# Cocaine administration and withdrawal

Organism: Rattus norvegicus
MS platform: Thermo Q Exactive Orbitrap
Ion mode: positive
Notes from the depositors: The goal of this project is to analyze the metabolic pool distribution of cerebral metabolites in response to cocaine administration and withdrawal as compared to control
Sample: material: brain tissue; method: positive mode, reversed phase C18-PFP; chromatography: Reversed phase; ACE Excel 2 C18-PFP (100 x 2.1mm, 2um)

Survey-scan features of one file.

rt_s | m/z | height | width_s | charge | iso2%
94 | 340.2 | 9.0e4 | 2 | 1 | -
94 | 264.2 | 4.8e4 | 2 | - | -
94 | 572.5 | 3.2e4 | 3 | 1 | -
94 | 271.1 | 6.3e4 | 2 | - | -
94 | 237.2 | 6.2e4 | 2 | - | -
94 | 324.6 | 4.9e4 | 2 | - | -
94 | 212.0 | 1.6e5 | 2 | - | -
94 | 239.2 | 1.4e5 | 2 | 1 | -
94 | 194.1 | 1.0e5 | 3 | - | -
95 | 189.2 | 3.4e4 | 2 | - | -
95 | 455.9 | 1.5e5 | 2 | 1 | -
95 | 243.3 | 8.6e4 | 2 | - | -
95 | 485.4 | 4.7e4 | 2 | 1 | -
95 | 182.1 | 4.1e4 | 19 | - | -
95 | 369.2 | 3.4e4 | 2 | 1 | -
96 | 488.9 | 5.3e4 | 1 | 1 | -
96 | 398.4 | 4.7e4 | 2 | 1 | -
96 | 393.1 | 4.2e4 | 3 | - | -
97 | 96.0 | 6.7e4 | 6 | - | -
97 | 259.2 | 4.4e4 | 7 | - | -
97 | 429.1 | 3.8e4 | 2 | - | -
97 | 389.2 | 3.5e4 | 2 | 1 | -
98 | 253.1 | 9.3e4 | 2 | 1 | -
98 | 234.1 | 5.3e4 | 3 | - | -
98 | 228.1 | 5.1e4 | 2 | - | -
98 | 455.1 | 4.3e4 | 3 | - | -
98 | 301.2 | 3.3e4 | 2 | - | -
98 | 210.1 | 1.5e5 | 2 | - | -
98 | 455.5 | 4.9e4 | 3 | - | -
98 | 339.2 | 4.5e4 | 2 | 1 | -
98 | 427.2 | 4.0e4 | 2 | - | -
98 | 220.1 | 4.2e4 | 6 | - | -
98 | 214.2 | 3.3e4 | 2 | - | -
99 | 215.1 | 3.8e4 | 6 | - | -
100 | 298.1 | 4.3e4 | 2 | - | -
100 | 302.2 | 4.3e4 | 2 | - | -
100 | 479.6 | 4.7e4 | 2 | 1 | -
100 | 226.1 | 5.3e4 | 2 | - | -
100 | 117.2 | 4.4e4 | 8 | - | -
100 | 148.1 | 4.3e4 | 20 | - | -
100 | 95.5 | 4.2e4 | 7 | - | -
100 | 243.0 | 4.1e4 | 2 | - | -
100 | 412.1 | 3.8e4 | 3 | - | -
101 | 179.2 | 1.3e5 | 2 | - | -
101 | 253.2 | 8.7e4 | 2 | - | -
101 | 319.3 | 7.0e4 | 8 | - | -
101 | 481.8 | 6.0e4 | 3 | 1 | -
101 | 361.7 | 5.8e4 | 2 | - | -
101 | 224.1 | 3.6e4 | 11 | - | -
101 | 205.1 | 5.1e4 | 11 | - | -
101 | 393.1 | 4.1e4 | 3 | - | -
102 | 348.1 | 1.2e5 | 6 | 1 | -
102 | 217.1 | 5.7e4 | 13 | - | -
102 | 563.9 | 1.5e5 | 2 | - | -
102 | 338.9 | 7.4e4 | 2 | - | -
102 | 366.2 | 9.9e4 | 2 | 1 | 12
102 | 413.2 | 7.2e4 | 3 | - | -
102 | 100.2 | 7.0e4 | 2 | - | -
102 | 414.2 | 3.3e4 | 2 | - | -
103 | 150.1 | 5.9e4 | 2 | - | -
103 | 192.2 | 7.1e4 | 2 | - | -
103 | 241.3 | 4.0e4 | 2 | - | -
103 | 536.0 | 3.9e4 | 2 | - | -
104 | 298.1 | 1.3e5 | 2 | 1 | -
104 | 269.2 | 5.5e4 | 2 | 1 | -
104 | 411.3 | 3.7e4 | 6 | - | -
104 | 574.2 | 3.7e4 | 2 | 1 | -
104 | 505.2 | 3.3e4 | 2 | - | -
104 | 297.3 | 3.2e4 | 3 | - | -
104 | 456.8 | 4.7e4 | 2 | - | -
105 | 346.1 | 6.4e4 | 12 | - | -
105 | 292.3 | 3.2e4 | 2 | - | -
105 | 301.0 | 9.8e4 | 2 | 1 | -
105 | 283.0 | 7.0e4 | 2 | 1 | -
105 | 223.2 | 6.0e4 | 3 | - | -
105 | 384.7 | 3.6e4 | 2 | - | -
105 | 371.1 | 1.6e5 | 3 | 1 | -
105 | 216.1 | 7.1e4 | 2 | - | -
105 | 519.9 | 3.5e4 | 2 | 1 | -
106 | 201.1 | 6.4e4 | 3 | - | -
106 | 220.1 | 7.7e4 | 2 | - | -
106 | 357.9 | 4.0e4 | 2 | - | -
106 | 184.2 | 4.0e4 | 6 | - | -
107 | 228.1 | 4.4e4 | 2 | - | -
107 | 455.1 | 3.9e4 | 2 | - | -
108 | 290.1 | 1.3e5 | 2 | - | -
108 | 651.0 | 4.0e4 | 1 | - | -
108 | 458.0 | 6.9e4 | 3 | 1 | -
108 | 610.5 | 4.5e4 | 4 | - | -
108 | 610.3 | 5.0e4 | 3 | - | -
109 | 204.1 | 4.4e4 | 3 | - | -
109 | 385.0 | 6.8e4 | 2 | 1 | -
109 | 505.8 | 3.8e4 | 2 | - | -
110 | 251.2 | 1.2e5 | 2 | - | -
110 | 257.1 | 9.0e4 | 2 | - | -
110 | 218.2 | 6.4e4 | 2 | - | -
110 | 586.7 | 5.1e4 | 2 | 1 | -
110 | 404.0 | 3.4e4 | 2 | - | -
110 | 318.1 | 7.9e4 | 3 | - | -
110 | 317.3 | 3.6e4 | 2 | - | -
111 | 128.3 | 1.3e5 | 2 | - | -
111 | 234.0 | 7.3e4 | 3 | - | -
111 | 144.2 | 7.0e4 | 4 | - | -
111 | 287.0 | 3.9e4 | 2 | - | -
111 | 305.1 | 3.7e4 | 2 | - | -
111 | 172.2 | 9.9e4 | 2 | - | -
111 | 171.1 | 3.9e4 | 21 | - | -
111 | 338.0 | 7.2e4 | 2 | - | -
111 | 259.1 | 4.5e4 | 2 | - | -
112 | 243.3 | 9.2e4 | 2 | 1 | -
112 | 309.9 | 8.9e4 | 2 | - | -
112 | 411.9 | 4.8e4 | 4 | - | -
112 | 264.1 | 4.2e4 | 2 | - | -
112 | 297.0 | 3.4e4 | 2 | - | -
112 | 330.2 | 1.2e5 | 2 | - | -
112 | 442.8 | 6.4e4 | 2 | - | -
112 | 299.2 | 6.0e4 | 2 | 1 | -
112 | 309.4 | 5.6e4 | 5 | - | -
112 | 302.2 | 4.8e4 | 4 | - | -
112 | 485.4 | 3.9e4 | 3 | 1 | -
112 | 333.9 | 3.4e4 | 2 | - | -
112 | 382.2 | 3.2e4 | 2 | - | -
113 | 225.2 | 1.1e5 | 2 | - | -
113 | 311.1 | 1.0e5 | 2 | 1 | -
113 | 345.2 | 4.1e4 | 4 | - | -
113 | 525.9 | 3.3e4 | 3 | - | -
113 | 246.1 | 6.1e4 | 2 | - | -
113 | 383.9 | 5.1e4 | 2 | - | -
113 | 361.2 | 4.9e4 | 3 | - | -
113 | 362.1 | 3.4e4 | 2 | - | -
113 | 221.2 | 7.5e4 | 3 | - | -
113 | 370.0 | 6.4e4 | 2 | - | -
114 | 404.2 | 5.1e4 | 4 | 1 | -
114 | 460.2 | 3.5e4 | 3 | - | -
114 | 203.1 | 4.7e4 | 3 | - | -
115 | 628.7 | 5.7e4 | 2 | - | -
115 | 524.8 | 4.7e4 | 2 | - | -
115 | 129.2 | 3.4e4 | 40 | - | -
115 | 418.1 | 1.2e5 | 2 | 1 | 23
115 | 436.1 | 7.6e4 | 2 | - | -
115 | 96.1 | 1.0e5 | 4 | - | -
115 | 315.1 | 9.7e4 | 2 | - | -
115 | 352.1 | 8.9e4 | 5 | - | -
115 | 478.9 | 6.8e4 | 2 | - | -
115 | 455.5 | 4.4e4 | 2 | - | -
116 | 428.6 | 6.2e4 | 3 | - | -
116 | 210.2 | 1.4e5 | 2 | - | -
116 | 226.9 | 1.3e5 | 2 | 1 | -
116 | 257.1 | 1.2e5 | 2 | - | -
116 | 209.3 | 1.0e5 | 14 | - | -
116 | 385.0 | 9.2e4 | 2 | - | -
116 | 551.0 | 4.7e4 | 2 | 1 | -
116 | 179.4 | 3.2e4 | 5 | - | -
117 | 389.1 | 7.3e4 | 2 | 1 | 18
117 | 503.9 | 6.1e4 | 2 | - | -
117 | 462.6 | 5.4e4 | 1 | - | -
117 | 370.4 | 4.6e4 | 1 | - | -
117 | 352.9 | 9.5e4 | 2 | - | -
117 | 536.7 | 5.0e4 | 3 | 1 | -
117 | 528.6 | 3.9e4 | 2 | - | -
117 | 788.8 | 3.6e4 | 1 | - | -
117 | 226.2 | 3.2e4 | 4 | - | -
117 | 382.2 | 1.4e5 | 2 | 1 | -
117 | 501.2 | 1.2e5 | 2 | 1 | 23
117 | 212.2 | 9.1e4 | 4 | - | -
117 | 223.2 | 7.1e4 | 2 | - | -
117 | 536.9 | 5.6e4 | 2 | - | -
117 | 449.2 | 4.0e4 | 2 | 1 | -
117 | 463.7 | 3.9e4 | 2 | 1 | -
118 | 514.0 | 7.5e4 | 3 | 1 | -
118 | 499.2 | 6.9e4 | 2 | 1 | -
118 | 189.1 | 5.4e4 | 2 | - | -
118 | 219.2 | 4.4e4 | 2 | - | -
118 | 649.1 | 3.9e4 | 2 | 1 | -
118 | 682.0 | 3.2e4 | 4 | 1 | -
119 | 133.1 | 1.4e5 | 2 | - | -
119 | 150.1 | 1.1e5 | 2 | - | -
119 | 264.0 | 4.5e4 | 2 | - | -
119 | 165.0 | 3.9e4 | 18 | - | -
119 | 149.1 | 3.4e4 | 28 | - | -
119 | 402.5 | 3.2e4 | 3 | - | -
119 | 623.0 | 4.7e4 | 2 | - | -
119 | 234.1 | 4.2e4 | 5 | - | -
119 | 467.5 | 4.2e4 | 2 | - | -
119 | 445.8 | 1.2e5 | 2 | - | -
119 | 434.5 | 5.2e4 | 2 | 1 | -
119 | 260.1 | 4.5e4 | 2 | - | -
120 | 594.0 | 1.2e5 | 4 | - | -
120 | 95.6 | 6.1e4 | 15 | - | -
120 | 525.5 | 3.3e4 | 2 | - | -
120 | 593.6 | 9.8e4 | 4 | - | -
120 | 242.2 | 7.2e4 | 2 | 1 | -
120 | 524.8 | 5.9e4 | 3 | - | -
120 | 699.3 | 5.6e4 | 2 | - | -
120 | 460.3 | 4.6e4 | 2 | - | -
120 | 280.1 | 3.3e4 | 2 | - | -
121 | 319.1 | 4.8e4 | 2 | - | -
121 | 437.6 | 3.7e4 | 2 | - | -
121 | 771.5 | 3.5e4 | 3 | - | -
121 | 601.7 | 1.2e5 | 2 | 1 | -
121 | 382.0 | 1.1e5 | 2 | - | -
121 | 361.5 | 6.4e4 | 2 | - | -
121 | 519.9 | 1.3e5 | 2 | 1 | -
121 | 238.2 | 8.8e4 | 2 | - | -
121 | 576.7 | 3.8e4 | 3 | - | -
121 | 237.2 | 3.2e4 | 2 | - | -
122 | 184.2 | 5.5e4 | 5 | - | -
122 | 475.1 | 4.4e4 | 3 | - | -
122 | 731.8 | 3.9e4 | 2 | - | -
122 | 733.0 | 3.2e4 | 3 | - | -
122 | 380.2 | 7.3e4 | 2 | 1 | -
122 | 714.0 | 5.6e4 | 2 | - | -
122 | 467.9 | 3.6e4 | 2 | - | -
123 | 342.0 | 1.2e5 | 3 | 1 | -
123 | 257.1 | 1.1e5 | 2 | - | -
123 | 427.9 | 8.7e4 | 1 | - | -
123 | 170.1 | 5.0e4 | 7 | - | -
123 | 452.4 | 4.0e4 | 2 | - | -
123 | 364.0 | 3.7e4 | 3 | - | -
123 | 172.2 | 3.4e4 | 5 | - | -
124 | 212.1 | 1.3e5 | 2 | - | -
124 | 545.9 | 1.1e5 | 2 | 1 | -
124 | 578.4 | 9.7e4 | 2 | 1 | -
124 | 229.1 | 8.8e4 | 2 | - | -
124 | 409.8 | 7.2e4 | 2 | - | -
124 | 458.1 | 7.0e4 | 3 | 1 | -
124 | 385.1 | 5.8e4 | 5 | - | -
124 | 213.1 | 5.7e4 | 2 | - | -
124 | 231.2 | 4.3e4 | 2 | - | -
124 | 233.2 | 3.8e4 | 3 | - | -
124 | 230.0 | 3.3e4 | 2 | - | -
124 | 232.2 | 1.0e5 | 2 | - | -
124 | 666.2 | 7.8e4 | 2 | - | -
124 | 315.2 | 6.7e4 | 2 | - | -
124 | 352.1 | 4.4e4 | 3 | - | -
124 | 228.2 | 3.5e4 | 9 | - | -
124 | 526.6 | 3.3e4 | 2 | - | -
124 | 329.7 | 3.2e4 | 2 | - | -
124 | 96.1 | 1.3e5 | 5 | - | -
124 | 629.0 | 9.3e4 | 2 | 1 | -
124 | 418.0 | 7.5e4 | 3 | - | -
124 | 351.2 | 3.2e4 | 3 | - | -
125 | 420.1 | 9.4e4 | 3 | - | -
125 | 447.8 | 6.1e4 | 1 | - | -
125 | 626.1 | 3.7e4 | 3 | - | -
125 | 551.0 | 3.3e4 | 3 | 1 | -
125 | 418.9 | 8.3e4 | 3 | - | -
125 | 658.1 | 6.7e4 | 4 | 1 | -
125 | 627.5 | 5.1e4 | 4 | - | -
125 | 261.1 | 4.6e4 | 2 | - | -
126 | 657.4 | 1.1e5 | 2 | - | -
126 | 329.3 | 6.9e4 | 3 | - | -
126 | 590.9 | 3.9e4 | 2 | - | -
126 | 238.2 | 1.5e5 | 2 | - | -
126 | 509.7 | 1.4e5 | 2 | - | -
126 | 389.1 | 6.7e4 | 2 | 1 | -
126 | 237.2 | 4.6e4 | 2 | - | -
127 | 254.9 | 6.6e4 | 2 | - | -
127 | 240.2 | 6.5e4 | 2 | 1 | -
127 | 703.9 | 6.5e4 | 2 | 1 | -
127 | 257.0 | 5.7e4 | 2 | - | -
127 | 484.7 | 4.3e4 | 3 | 1 | -
127 | 374.3 | 3.4e4 | 3 | - | -
127 | 403.2 | 1.6e5 | 2 | 1 | 8
127 | 471.1 | 6.7e4 | 3 | - | -
127 | 679.2 | 4.4e4 | 3 | - | -
127 | 239.3 | 4.3e4 | 6 | - | -
127 | 519.0 | 3.5e4 | 4 | - | -
127 | 357.1 | 3.2e4 | 3 | - | -
128 | 375.1 | 1.2e5 | 2 | - | -
128 | 180.2 | 1.2e5 | 15 | - | -
128 | 937.2 | 8.5e4 | 2 | - | -
128 | 295.2 | 6.8e4 | 2 | 1 | -
128 | 306.3 | 3.9e4 | 2 | - | -
128 | 510.7 | 3.7e4 | 3 | - | -
128 | 380.3 | 3.5e4 | 2 | - | -
128 | 519.9 | 9.5e4 | 2 | - | -
128 | 95.7 | 6.0e4 | 4 | - | -
128 | 367.4 | 5.5e4 | 2 | - | -
128 | 393.2 | 4.1e4 | 3 | 1 | -
128 | 423.4 | 5.2e4 | 2 | - | -
128 | 634.6 | 3.9e4 | 2 | 1 | -
129 | 316.2 | 6.4e4 | 2 | 1 | -
129 | 258.9 | 5.9e4 | 3 | - | -
130 | 517.1 | 9.0e4 | 3 | 1 | -
130 | 251.2 | 8.0e4 | 2 | - | -
130 | 280.2 | 3.6e4 | 5 | - | -
130 | 264.0 | 3.4e4 | 2 | - | -
130 | 256.1 | 1.2e5 | 6 | - | -
130 | 277.0 | 6.3e4 | 2 | - | -
130 | 260.1 | 4.8e4 | 2 | - | -
130 | 445.3 | 4.8e4 | 2 | - | -
130 | 530.4 | 4.1e4 | 2 | - | -
130 | 252.1 | 3.9e4 | 3 | - | -
130 | 416.1 | 1.1e5 | 2 | 1 | -
130 | 253.2 | 4.0e4 | 2 | - | -
130 | 570.1 | 3.7e4 | 4 | - | -
131 | 304.2 | 4.7e4 | 2 | - | -
131 | 442.1 | 4.4e4 | 2 | - | -
131 | 375.4 | 4.1e4 | 3 | - | -
131 | 632.1 | 3.9e4 | 5 | - | -
131 | 223.2 | 1.4e5 | 9 | - | -
131 | 654.5 | 3.2e4 | 3 | - | -
132 | 192.2 | 9.5e4 | 2 | - | -
132 | 213.0 | 7.6e4 | 2 | - | -
132 | 193.3 | 5.8e4 | 2 | - | -
132 | 599.7 | 4.0e4 | 1 | - | -
132 | 191.3 | 3.5e4 | 2 | - | -
132 | 391.0 | 3.3e4 | 4 | - | -
132 | 194.2 | 7.9e4 | 2 | - | -
132 | 300.4 | 7.6e4 | 2 | - | -
132 | 208.2 | 7.7e4 | 2 | - | -
132 | 820.0 | 7.0e4 | 1 | - | -
132 | 824.8 | 4.1e4 | 1 | 1 | -
132 | 321.2 | 3.3e4 | 4 | - | -
133 | 348.9 | 1.2e5 | 2 | 1 | -
133 | 281.2 | 1.1e5 | 2 | - | -
133 | 743.7 | 5.1e4 | 2 | - | -
133 | 430.9 | 8.4e4 | 2 | 1 | -
133 | 869.8 | 6.6e4 | 1 | 1 | 15
133 | 490.9 | 4.3e4 | 1 | 1 | -
133 | 335.8 | 3.4e4 | 1 | - | -
133 | 807.4 | 8.1e4 | 2 | - | -
134 | 525.8 | 8.1e4 | 2 | 1 | -
134 | 394.7 | 5.5e4 | 2 | - | -
134 | 147.1 | 5.0e4 | 16 | - | -
134 | 788.1 | 3.4e4 | 2 | - | -
134 | 259.3 | 6.3e4 | 3 | - | -
134 | 164.1 | 3.9e4 | 19 | - | -
134 | 95.3 | 3.4e4 | 5 | - | -
134 | 509.2 | 3.3e4 | 2 | - | -
135 | 359.4 | 4.5e4 | 3 | - | -
135 | 488.4 | 4.0e4 | 3 | - | -
135 | 456.5 | 1.2e5 | 2 | - | -
135 | 457.5 | 7.6e4 | 2 | - | -
135 | 342.6 | 4.0e4 | 2 | - | -
135 | 173.1 | 3.6e4 | 19 | - | -
135 | 684.1 | 3.5e4 | 2 | - | -
135 | 162.1 | 6.1e4 | 19 | - | -
135 | 646.2 | 4.5e4 | 3 | - | -
135 | 129.2 | 3.8e4 | 7 | - | -
136 | 148.1 | 4.8e4 | 17 | - | -
136 | 295.1 | 4.7e4 | 2 | - | -
136 | 510.5 | 4.5e4 | 2 | - | -
136 | 431.2 | 4.4e4 | 2 | - | -
136 | 161.2 | 4.0e4 | 19 | - | -
136 | 645.8 | 3.3e4 | 2 | 1 | -
136 | 495.1 | 8.8e4 | 3 | - | -
136 | 95.8 | 6.1e4 | 5 | - | -
136 | 225.1 | 3.8e4 | 4 | - | -
136 | 474.2 | 3.4e4 | 2 | - | -
136 | 579.5 | 3.4e4 | 2 | 1 | -
137 | 696.7 | 8.3e4 | 2 | 1 | -
137 | 316.2 | 1.5e5 | 2 | 1 | -
137 | 324.3 | 3.9e4 | 2 | - | -
138 | 867.2 | 5.7e4 | 2 | - | -
138 | 764.3 | 4.3e4 | 3 | - | -
140 | 253.3 | 1.5e5 | 6 | - | -
140 | 221.2 | 1.2e5 | 7 | - | -
140 | 364.2 | 4.8e4 | 2 | - | -
140 | 252.4 | 3.3e4 | 2 | - | -
140 | 300.4 | 8.6e4 | 2 | - | -
140 | 206.1 | 6.4e4 | 2 | - | -
140 | 582.2 | 4.7e4 | 2 | 1 | -
140 | 356.2 | 3.5e4 | 2 | - | -
140 | 281.2 | 5.6e4 | 3 | - | -
141 | 476.5 | 1.2e5 | 2 | 1 | 15
141 | 274.0 | 6.1e4 | 2 | 1 | -
141 | 306.3 | 8.8e4 | 2 | - | -
141 | 460.1 | 6.4e4 | 2 | 1 | 17
141 | 338.2 | 3.5e4 | 2 | - | -
141 | 574.0 | 7.9e4 | 3 | - | -
141 | 249.2 | 7.3e4 | 8 | - | -
141 | 176.1 | 4.0e4 | 3 | - | -
141 | 488.0 | 3.5e4 | 2 | 1 | -
141 | 480.0 | 3.2e4 | 4 | - | -
142 | 572.0 | 6.4e4 | 3 | - | -
142 | 137.2 | 4.6e4 | 4 | - | -
142 | 172.2 | 3.7e4 | 5 | - | -
142 | 574.5 | 6.6e4 | 3 | - | -
142 | 216.1 | 6.3e4 | 10 | - | -
142 | 295.1 | 6.0e4 | 3 | 1 | -
142 | 95.4 | 4.2e4 | 6 | - | -
142 | 469.2 | 3.2e4 | 5 | - | -
143 | 144.4 | 5.6e4 | 3 | - | -
143 | 397.8 | 4.5e4 | 2 | - | -
143 | 146.2 | 1.2e5 | 3 | - | -
143 | 697.0 | 3.7e4 | 2 | - | -
144 | 813.4 | 6.8e4 | 2 | - | -
144 | 440.8 | 6.1e4 | 2 | - | -
144 | 975.9 | 6.0e4 | 2 | 1 | -
144 | 542.7 | 4.3e4 | 3 | - | -
144 | 199.1 | 9.6e4 | 12 | - | -
144 | 292.3 | 3.6e4 | 3 | - | -
145 | 267.2 | 1.1e5 | 2 | 1 | -
145 | 814.4 | 6.1e4 | 3 | - | -
145 | 87.2 | 5.0e4 | 20 | - | -
145 | 95.8 | 8.6e4 | 10 | - | -
145 | 703.9 | 6.8e4 | 3 | - | -
145 | 344.9 | 6.1e4 | 2 | - | -
